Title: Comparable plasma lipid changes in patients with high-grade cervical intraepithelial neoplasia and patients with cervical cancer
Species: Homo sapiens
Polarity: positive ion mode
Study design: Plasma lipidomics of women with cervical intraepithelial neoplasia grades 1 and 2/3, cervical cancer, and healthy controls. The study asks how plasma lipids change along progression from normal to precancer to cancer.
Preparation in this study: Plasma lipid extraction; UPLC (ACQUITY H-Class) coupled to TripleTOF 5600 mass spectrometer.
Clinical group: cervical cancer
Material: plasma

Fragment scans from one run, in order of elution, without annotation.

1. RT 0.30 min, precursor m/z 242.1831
59.061 41
127.082 41
157.093 41
200.115 41
200.967 41
200.981 41
242.179 100

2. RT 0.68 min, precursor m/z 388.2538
129.051 10
133.087 6
177.111 10
259.185 6
371.095 6
371.217 35
371.225 100
371.231 48
371.250 10
371.310 10
388.253 78
388.259 56

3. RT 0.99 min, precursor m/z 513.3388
87.041 4
128.954 4
173.094 4
184.074 4
189.238 4
221.138 4
308.200 4
338.980 4
371.800 4
394.817 4
428.891 4
432.783 4
453.067 4
453.187 4
453.909 4
468.950 4
469.786 4
513.336 100
513.343 41

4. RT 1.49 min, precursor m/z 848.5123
79.055 5
419.249 5
724.822 5
724.876 5
726.893 5
729.547 5
848.505 100

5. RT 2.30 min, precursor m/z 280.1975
149.020 51
149.023 100
150.024 65
150.027 85
205.082 25
205.088 23
206.085 41
206.091 54
206.099 14

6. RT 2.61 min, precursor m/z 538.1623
88.110 8
223.065 15
281.046 15
282.046 15
408.900 15
417.040 15
505.108 15
521.136 23
538.158 100

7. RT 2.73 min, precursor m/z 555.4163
184.073 11
496.319 11
496.344 22
497.327 55
497.333 89
497.342 72
497.349 95
497.355 100

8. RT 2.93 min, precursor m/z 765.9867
518.311 100
518.318 54
518.324 67
518.330 50
518.337 33
519.325 29
765.986 98
765.998 80

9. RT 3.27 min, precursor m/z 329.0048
98.981 22
174.989 22
176.989 22
250.995 10
252.991 16
253.000 26
253.004 22
329.004 100

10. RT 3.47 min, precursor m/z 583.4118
59.071 4
125.101 9
479.229 14
508.378 9
565.155 4
565.391 18
566.456 4
566.493 4
569.783 4
581.591 4
583.405 100
583.415 73

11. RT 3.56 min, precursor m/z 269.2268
59.064 5
95.084 10
107.084 10
119.091 10
189.166 10
199.157 10
211.117 5
211.138 5
213.160 10
213.177 5
225.923 5
226.252 5
227.129 5
227.180 5
233.227 5
250.994 5
251.184 10
251.209 5
252.207 5
269.223 100
269.228 90

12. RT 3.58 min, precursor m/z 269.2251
93.070 8
95.088 8
119.091 12
121.108 8
185.130 8
201.166 8
210.162 4
211.123 4
213.161 8
213.165 12
225.038 4
225.130 4
226.167 4
227.131 4
251.162 4
251.200 4
252.184 4
269.226 100
